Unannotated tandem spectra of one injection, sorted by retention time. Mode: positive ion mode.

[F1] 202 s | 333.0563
91.0349; 87
108.0267; 166
130.0485; 858
160.0841; 125
171.0593; 95
174.0395; 86
211.0183; 108
226.9062; 84
247.1127; 84
333.0584; 999

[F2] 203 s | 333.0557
112.0216; 91
113.0923; 86
130.0487; 377
140.9697; 76
178.9897; 74
211.9520; 79
234.1172; 81
256.0536; 108
296.9805; 79
333.0554; 999

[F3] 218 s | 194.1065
84.0606; 173
100.0564; 74
104.0381; 87
105.0247; 72
107.0309; 836
108.0347; 140
124.0946; 91
135.0277; 999
135.0649; 95
136.0341; 336

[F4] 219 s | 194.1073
79.0338; 70
84.9427; 61
98.0443; 166
105.0275; 66
107.0309; 888
108.9720; 61
127.0117; 63
135.0275; 999
150.9959; 70
194.1052; 150

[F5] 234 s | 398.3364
162.9004; 96
184.0963; 74
198.0085; 79
210.9404; 77
225.0997; 72
269.0692; 76
271.1605; 83
290.8826; 67
355.1713; 84
398.3362; 999

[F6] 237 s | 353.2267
172.0661; 85
185.1190; 71
204.8491; 71
217.1470; 112
222.8901; 74
233.1801; 999
234.1816; 177
291.1073; 74
294.8494; 80
341.7054; 92

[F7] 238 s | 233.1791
84.9405; 101
86.0768; 84
119.0669; 89
120.9669; 91
139.0081; 77
148.9348; 93
161.0799; 161
217.1475; 545
231.2452; 77
233.1796; 999

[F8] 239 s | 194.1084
81.0513; 75
105.0527; 63
107.0314; 999
118.0157; 105
124.0956; 69
135.0282; 859
137.0313; 110
186.9158; 69
190.9475; 69
191.0679; 65

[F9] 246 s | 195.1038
107.0316; 756
108.0367; 187
124.0929; 155
135.0282; 999
136.0319; 239
137.0081; 101
154.0215; 101
155.0694; 86
159.0195; 118
169.1267; 115

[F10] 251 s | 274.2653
84.9416; 94
88.0570; 125
101.9890; 64
106.0663; 98
136.9369; 57
162.9077; 51
188.9011; 53
230.2317; 85
256.2597; 381
274.2644; 999

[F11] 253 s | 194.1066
79.0341; 132
105.0272; 125
105.0533; 149
107.0321; 367
107.0528; 83
108.0367; 207
135.0285; 999
136.0324; 80
177.9817; 99
182.9203; 87

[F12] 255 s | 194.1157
76.9092; 91
82.0109; 71
107.0314; 593
108.0296; 75
110.9584; 68
118.9280; 68
120.0741; 68
135.0282; 999
136.0324; 338
154.0587; 80

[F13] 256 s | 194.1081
107.0317; 408
135.0281; 999
136.0288; 58
152.1171; 52
158.0043; 44
174.8781; 71
175.0150; 54
194.1061; 208

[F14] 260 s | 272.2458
85.0811; 129
88.0568; 420
100.0563; 378
102.0749; 241
106.0680; 317
118.0676; 188
188.9029; 109
254.2367; 999
255.2450; 150
256.2543; 679

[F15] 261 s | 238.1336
91.0322; 113
96.9104; 91
100.0939; 96
109.0479; 213
119.0687; 126
135.0916; 130
136.0956; 201
137.0802; 95
178.1108; 999
238.1321; 165

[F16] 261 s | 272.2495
86.0407; 286
88.0568; 394
100.0565; 535
102.0729; 354
106.0695; 289
132.9136; 110
254.2366; 999
255.2433; 145
256.2583; 443
257.2610; 143

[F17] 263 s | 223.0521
85.9426; 229
116.9104; 205
155.9726; 205
162.9025; 297
177.8987; 214
183.0427; 249
190.9879; 643
192.9866; 322
207.0221; 999
209.0025; 482

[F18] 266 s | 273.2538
76.9496; 214
109.0456; 222
118.0700; 165
159.9456; 177
194.9358; 197
234.9445; 185
237.1227; 161
254.2393; 999
255.2464; 568
256.2551; 423

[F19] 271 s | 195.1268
88.9347; 80
91.0338; 57
96.0373; 61
107.0317; 803
108.0381; 123
133.0089; 59
135.0290; 999
136.0051; 64
136.0345; 108
154.0590; 78

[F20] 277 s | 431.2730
90.9582; 96
160.9100; 41
184.1543; 62
211.0354; 46
251.0609; 60
289.8879; 59
342.9766; 42
365.6863; 43
371.1571; 49
431.2705; 999

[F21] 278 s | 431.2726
145.0870; 9
263.0937; 14
281.0815; 9
329.0430; 8
355.2477; 17
356.2641; 16
382.8104; 10
393.2044; 11
429.2178; 17
431.2725; 999

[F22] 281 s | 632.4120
337.2462; 60
355.2580; 999
356.2610; 227
373.2682; 181
374.2719; 60
431.2751; 180
447.2403; 132
448.2408; 45
465.2502; 184
466.2553; 54

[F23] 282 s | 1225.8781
355.2576; 454
356.2610; 118
373.2685; 999
374.2715; 264
391.2790; 82
799.5759; 78
817.5853; 279
818.5880; 133

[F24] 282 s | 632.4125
245.1415; 56
355.2571; 999
356.2617; 283
373.2684; 192
374.2713; 66
431.2724; 244
432.2765; 57
447.2390; 149
465.2511; 263
466.2552; 82

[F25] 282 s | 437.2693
259.1657; 78
337.2452; 79
355.2602; 999
356.2589; 243
407.1656; 164
409.1788; 270
411.1821; 90
427.1869; 339
434.2802; 210
435.2932; 98

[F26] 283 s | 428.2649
145.0873; 42
199.1360; 41
213.1534; 43
245.1429; 50
355.2577; 999
356.2605; 307
373.2701; 59
411.2171; 68

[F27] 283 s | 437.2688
227.1357; 125
245.1421; 138
261.1793; 127
355.2578; 999
356.2609; 496
357.2614; 221
409.1747; 553
427.1909; 306
428.1879; 192
434.2845; 929

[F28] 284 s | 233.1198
105.0513; 323
107.0680; 405
150.0451; 261
170.0630; 345
177.0706; 302
189.0795; 244
206.1021; 613
215.1068; 531
224.1122; 999
233.1176; 400

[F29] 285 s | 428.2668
245.1431; 46
355.2580; 999
356.2599; 285
357.2651; 41
373.2672; 76
411.2162; 47

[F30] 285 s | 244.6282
81.0505; 170
107.0675; 158
170.0638; 185
177.0725; 123
196.0802; 126
197.0945; 190
206.1029; 345
215.1095; 338
224.1141; 999
233.1195; 279

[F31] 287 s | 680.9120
355.2593; 999
356.2628; 319
373.2677; 419
374.2752; 77
431.2748; 86
447.2424; 176
465.2467; 104
483.2596; 88
484.2702; 65
632.4102; 92

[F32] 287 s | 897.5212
268.1234; 57
355.2590; 99
431.2744; 148
453.2603; 289
489.2331; 999
490.2377; 277
491.2338; 375
492.2350; 154
651.8938; 54
855.5349; 143

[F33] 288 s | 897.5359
431.2713; 192
447.2324; 188
453.2565; 348
454.2609; 248
489.2319; 999
490.2413; 847
491.2374; 494
492.2434; 234
861.5547; 174
877.5345; 178

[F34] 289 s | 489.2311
80.9275; 286
82.9239; 220
227.1319; 186
429.2259; 486
431.2708; 718
432.2762; 248
447.2441; 566
453.2581; 436
465.2479; 999
483.2602; 183

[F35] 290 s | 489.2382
80.9281; 322
337.2376; 188
355.2595; 233
411.2115; 208
429.2287; 290
431.2667; 376
433.2395; 258
447.2382; 791
453.2546; 487
465.2441; 999

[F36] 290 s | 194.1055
84.9401; 44
95.0309; 56
107.0309; 344
108.0358; 177
109.0399; 49
118.9207; 59
135.0278; 999
136.0326; 207
138.0379; 52
145.0142; 66

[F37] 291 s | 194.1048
83.9096; 55
90.9589; 71
95.0306; 59
107.0316; 605
108.0778; 51
123.0723; 50
125.0600; 57
135.0274; 999
137.0427; 63
194.1056; 133

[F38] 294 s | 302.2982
88.0556; 232
106.0677; 251
107.0784; 72
132.9598; 61
138.9633; 51
176.9311; 69
248.8706; 56
284.2867; 206
289.9488; 62
302.2969; 999

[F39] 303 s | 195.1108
85.9250; 84
91.0377; 115
92.9312; 67
98.0427; 171
107.0276; 148
109.0365; 67
135.0275; 999
135.0788; 69
136.0315; 162
155.9591; 73

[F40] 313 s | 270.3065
86.8628; 26
102.1102; 77
160.0734; 31
173.0712; 28
184.1945; 25
186.2091; 364
187.2130; 83
192.9981; 24
193.0939; 23
270.3062; 999

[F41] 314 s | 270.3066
84.9388; 11
102.1111; 9
114.1116; 22
184.1921; 34
186.1774; 9
186.2097; 195
187.2158; 17
206.9150; 9
242.9373; 10
270.3067; 999

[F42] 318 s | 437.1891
101.0525; 42
119.0657; 53
141.9519; 69
181.0051; 43
188.9077; 55
299.8947; 65
303.1080; 120
328.8650; 54
346.8669; 50
437.1898; 999

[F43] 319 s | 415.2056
91.0365; 137
107.0681; 246
119.0684; 999
120.0701; 71
135.0661; 127
160.9105; 74
216.9077; 78
220.8918; 106
226.0377; 73
330.9120; 81

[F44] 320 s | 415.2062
107.0698; 236
119.0681; 999
120.0718; 60
135.0636; 149

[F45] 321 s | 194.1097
91.0369; 60
98.9551; 76
107.0323; 754
108.0344; 93
135.0283; 999
137.0332; 60
144.0408; 64
148.0957; 87
163.0133; 65
188.9044; 60

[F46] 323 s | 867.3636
195.0560; 69
198.9786; 67
368.2227; 72
437.1770; 78
453.1657; 999
454.1661; 213
455.1578; 159
604.9139; 69
644.7938; 73
725.3891; 90

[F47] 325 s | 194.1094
77.0175; 84
79.0339; 71
107.0308; 706
108.0349; 56
109.9896; 87
119.0582; 58
135.0284; 999
136.0347; 117
167.0554; 108
175.0468; 82

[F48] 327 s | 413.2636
80.9293; 43
90.9568; 63
91.0337; 62
107.0686; 116
119.0688; 999
218.8906; 44
220.9314; 43
234.9174; 42
360.2513; 45
413.2605; 269

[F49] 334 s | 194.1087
77.0168; 114
83.0430; 105
84.9387; 114
91.0336; 74
105.0508; 131
107.0311; 571
135.0278; 999
148.0939; 78
166.0851; 80
194.1057; 190

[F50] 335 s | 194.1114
84.9390; 147
107.0315; 839
135.0275; 999
136.0320; 109
171.9405; 58

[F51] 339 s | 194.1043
94.0222; 65
94.0464; 65
107.0334; 579
107.0660; 85
118.9140; 90
133.0699; 77
135.0281; 999
136.0336; 111
152.9247; 66
154.9496; 65

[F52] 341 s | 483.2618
140.9407; 176
194.9215; 84
284.8449; 82
319.1016; 98
376.3007; 77
413.2235; 80
437.2141; 89
437.2643; 999
438.2595; 141
455.2619; 135

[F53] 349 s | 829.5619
415.2773; 154
416.2776; 53
437.1893; 281
437.2608; 999
438.1979; 78
438.2655; 243
825.5635; 60
829.5643; 247

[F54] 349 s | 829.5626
415.2751; 59
437.1912; 232
437.2598; 999
438.1903; 89
438.2623; 268
455.2683; 43
829.5634; 46

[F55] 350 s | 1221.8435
437.2602; 940
438.2648; 223
823.5419; 41
824.5493; 149
825.5464; 140
829.5601; 999
830.5623; 513
831.5613; 155

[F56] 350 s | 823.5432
415.2751; 128
431.2474; 381
433.2484; 101
437.1912; 114
437.2602; 728
449.2556; 332
467.2648; 224
627.3960; 141
627.9003; 125
823.5438; 999

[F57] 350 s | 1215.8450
437.2630; 214
823.5418; 999
824.5444; 533
825.5448; 126
829.5592; 446
830.5582; 81

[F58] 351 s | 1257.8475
473.2371; 999
474.2439; 241
475.2354; 345
476.2412; 94
829.5596; 43
865.5332; 66
867.5258; 43

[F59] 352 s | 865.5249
80.9265; 169
82.9236; 63
341.2725; 52
357.2805; 59
437.2594; 228
449.2557; 59
473.2373; 999
474.2406; 366
475.2329; 152
476.2340; 125

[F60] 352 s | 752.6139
223.1596; 52
337.0477; 47
360.3195; 418
361.3202; 123
365.1566; 45
415.2757; 999
416.2801; 169
433.2885; 155
434.3093; 49
577.1738; 57

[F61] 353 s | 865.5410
80.9299; 100
137.0620; 55
437.2596; 165
473.2390; 999
473.2891; 62
474.2409; 416
475.2404; 320
475.7914; 56
476.2367; 76
505.2388; 57

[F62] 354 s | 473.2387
125.0408; 82
140.0531; 173
339.1958; 74
413.2296; 228
415.2763; 999
416.2841; 286
431.2393; 380
437.2668; 397
449.2494; 388
467.2633; 205

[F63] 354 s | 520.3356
104.0858; 150
184.0608; 774
395.2219; 309
413.2382; 129
431.2456; 546
432.2456; 300
449.2561; 999
450.2624; 352
467.2638; 539
469.2699; 138

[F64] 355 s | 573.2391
177.0312; 55
273.0456; 64
404.9860; 64
429.3332; 55
437.2651; 999
438.2595; 293
497.2230; 104
505.2448; 129
506.2420; 87
507.2405; 79

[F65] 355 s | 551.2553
110.0584; 64
364.8736; 40
377.2584; 40
437.2619; 999
438.2621; 321
448.7143; 52
455.2784; 55
483.2124; 52
505.2447; 269
506.2557; 93

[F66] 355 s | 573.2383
90.9581; 52
200.9373; 64
286.9339; 60
288.0388; 51
431.2431; 115
437.2622; 999
438.2639; 176
439.2599; 71
505.2498; 328
542.3340; 53

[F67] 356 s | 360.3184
81.0500; 938
110.0869; 608
119.0674; 807
121.0844; 726
136.1026; 621
147.1012; 641
161.1196; 549
162.1219; 863
216.1717; 999
358.2768; 869

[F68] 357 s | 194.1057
107.0315; 999
108.0387; 80
121.0454; 70
127.0345; 113
133.0920; 41
135.0273; 921
136.0329; 76
137.0203; 89
137.9487; 80
194.1069; 95

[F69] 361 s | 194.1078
91.0355; 53
98.9582; 63
107.0308; 614
109.0390; 76
133.9348; 54
135.0290; 999
135.0760; 53
148.0689; 73
149.1027; 67
154.0632; 63

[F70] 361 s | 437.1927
80.0294; 123
128.9370; 118
168.9221; 107
171.1014; 116
191.1684; 95
193.0732; 70
273.1025; 91
302.1015; 102
306.9125; 77
437.1887; 999

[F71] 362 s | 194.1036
82.9153; 59
84.9417; 65
85.0577; 60
98.0402; 71
107.0311; 602
135.0287; 999
136.0312; 148
139.0988; 60
141.0048; 57
148.0611; 72

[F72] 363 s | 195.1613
98.0407; 107
107.0309; 480
109.0463; 52
114.9602; 61
124.0693; 67
135.0285; 999
136.0394; 79
147.0394; 49
154.0536; 56

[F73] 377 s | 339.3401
81.0484; 285
83.0667; 999
86.0397; 426
95.0673; 325
97.0824; 339
111.0621; 388
111.1004; 220
121.0838; 307
135.1016; 600
142.1065; 258

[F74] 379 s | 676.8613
200.9401; 999
201.9446; 168
226.9436; 139
230.9740; 94
273.0068; 71
337.2328; 124
358.8492; 73
402.9715; 84
423.2359; 101
626.8419; 97

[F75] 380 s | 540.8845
131.0618; 122
140.8391; 122
158.9538; 172
197.1083; 125
200.9384; 999
201.9344; 117
210.1730; 102
215.0883; 152
296.2466; 115
374.9055; 112

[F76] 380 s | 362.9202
90.9571; 999
141.0756; 116
158.9506; 62
228.1743; 110
234.1410; 67
264.0610; 80
289.0285; 47
317.2077; 47
319.2072; 77
361.2152; 69

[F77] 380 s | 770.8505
90.9568; 326
158.9498; 166
181.0075; 99
184.0591; 129
216.9130; 89
351.1660; 93
366.9404; 85
385.9541; 83
430.9075; 148
437.1888; 999

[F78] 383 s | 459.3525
119.9842; 86
128.9381; 414
206.9224; 102
228.8659; 102
252.8586; 107
366.0327; 133
404.2820; 90
443.3133; 102
457.3085; 97
459.3547; 999

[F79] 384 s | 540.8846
90.9566; 190
158.9452; 96
165.0381; 69
174.9502; 110
200.9390; 999
201.0092; 149
256.2568; 144
271.0986; 69
274.2738; 73
283.2502; 71

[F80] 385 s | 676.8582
84.0626; 87
200.9384; 999
201.9477; 128
226.9439; 165
336.8474; 86
336.9212; 490
338.3374; 150
342.9022; 95
437.1920; 95
535.0253; 78

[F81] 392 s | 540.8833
88.0594; 90
127.0401; 75
132.9718; 90
158.9488; 89
200.9391; 999
256.2549; 256
268.9309; 85
311.2842; 136
336.9217; 95
340.2908; 85

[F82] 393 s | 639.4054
149.1187; 75
276.8778; 77
359.2182; 93
395.2367; 86
397.1037; 118
437.1629; 86
437.2567; 146
439.1012; 80
514.9133; 91
639.4088; 999

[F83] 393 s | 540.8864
158.9471; 139
165.1484; 97
200.9388; 999
207.1228; 105
226.9418; 227
242.9409; 97
256.2529; 123
312.2883; 119
318.8644; 103
336.9178; 113

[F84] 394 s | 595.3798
147.0999; 74
174.9411; 96
184.8767; 96
200.9469; 79
232.0816; 69
252.8639; 226
283.2559; 77
293.1735; 85
329.1736; 82
595.3833; 999

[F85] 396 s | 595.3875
158.9496; 134
184.8779; 247
200.9400; 153
226.9421; 169
252.8679; 368
312.2865; 171
320.8570; 197
536.3022; 132
593.3918; 127
595.3857; 999

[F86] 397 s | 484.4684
88.0554; 321
228.2189; 676
229.2233; 154
247.2373; 172
255.2223; 635
256.2554; 524
257.2563; 191
283.2571; 999
437.2544; 222
484.4704; 600

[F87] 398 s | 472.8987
140.0592; 86
200.8465; 123
200.9418; 999
221.0698; 98
239.0717; 91
282.1914; 123
290.8377; 86
359.1201; 96
415.2957; 91
431.3487; 83

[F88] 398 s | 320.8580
111.0996; 87
184.8739; 999
185.8721; 82
186.8734; 101
193.0791; 134
252.8662; 139
267.1125; 108
283.1576; 139
319.1739; 80
319.2167; 259

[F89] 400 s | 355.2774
97.0275; 119
101.0270; 92
125.0623; 121
153.0751; 115
161.0836; 142
176.1395; 97
227.1705; 103
245.1833; 114
311.3458; 97
355.2780; 999

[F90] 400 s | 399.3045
121.0824; 66
125.0646; 70
128.9348; 131
135.0656; 64
232.0090; 64
260.9736; 79
311.2838; 68
326.1071; 70
397.3249; 77
399.3051; 999

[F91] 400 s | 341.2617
83.0643; 528
95.0706; 244
97.0834; 229
100.0562; 204
109.0843; 145
118.9536; 194
136.1009; 187
149.1169; 244
339.3511; 199
341.2602; 999

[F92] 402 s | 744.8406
128.9412; 68
158.9543; 136
184.0646; 83
200.9417; 999
268.8517; 95
331.2078; 66
336.8526; 70
336.9184; 268
404.9263; 95
470.8423; 67

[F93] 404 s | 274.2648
88.0548; 59
121.0895; 61
135.0977; 64
150.0400; 69
189.1058; 79
218.1756; 61
254.2368; 65
256.2521; 183
257.1305; 72
274.2646; 999

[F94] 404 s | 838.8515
200.9429; 292
226.9425; 999
230.1084; 127
252.8754; 114
294.9380; 116
307.2621; 140
362.9252; 415
430.9113; 258
454.8219; 114
477.1956; 118

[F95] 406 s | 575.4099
128.9357; 113
140.0520; 134
170.0141; 113
242.8274; 110
334.2425; 137
471.2776; 137
519.3736; 131
571.5115; 129
573.4941; 139
575.4061; 999

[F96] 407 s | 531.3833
93.0550; 88
158.9517; 152
184.8778; 49
200.9408; 194
256.2557; 52
283.2556; 179
326.8904; 70
357.1526; 51
529.4146; 56
531.3883; 999

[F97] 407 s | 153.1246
96.0632; 61
98.0652; 64
108.0571; 75
111.0735; 107
123.0777; 75
125.0544; 36
125.0932; 154
130.0587; 29
137.0766; 37
153.1233; 999

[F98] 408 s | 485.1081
123.0681; 122
216.9120; 94
224.0544; 112
228.2162; 132
268.2602; 152
283.2553; 154
346.2313; 97
437.2635; 139
483.2930; 117
485.1071; 999

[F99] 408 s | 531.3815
95.0671; 122
155.0176; 95
158.9496; 176
185.8715; 117
200.9425; 140
204.0237; 80
226.9425; 85
283.2518; 715
284.2605; 85
531.3876; 999

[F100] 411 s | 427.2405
90.9581; 999
158.9498; 613
159.9536; 72
167.0862; 105
170.9947; 65
181.0354; 65
226.9336; 146
230.1941; 70
242.8368; 83
357.1451; 99

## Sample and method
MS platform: maXis
Preparation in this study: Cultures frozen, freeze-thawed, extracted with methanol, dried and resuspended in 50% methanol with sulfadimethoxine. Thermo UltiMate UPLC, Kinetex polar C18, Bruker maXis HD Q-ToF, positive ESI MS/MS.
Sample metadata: strain: Gardnerella vaginalis JCP8017A; time: 72 h anaerobic incubation; extract: methanol; medium: reinforced clostridial medium with bile salts; run type: medium control; method: polar C18 reverse phase, positive ESI, maXis Q-ToF
Project: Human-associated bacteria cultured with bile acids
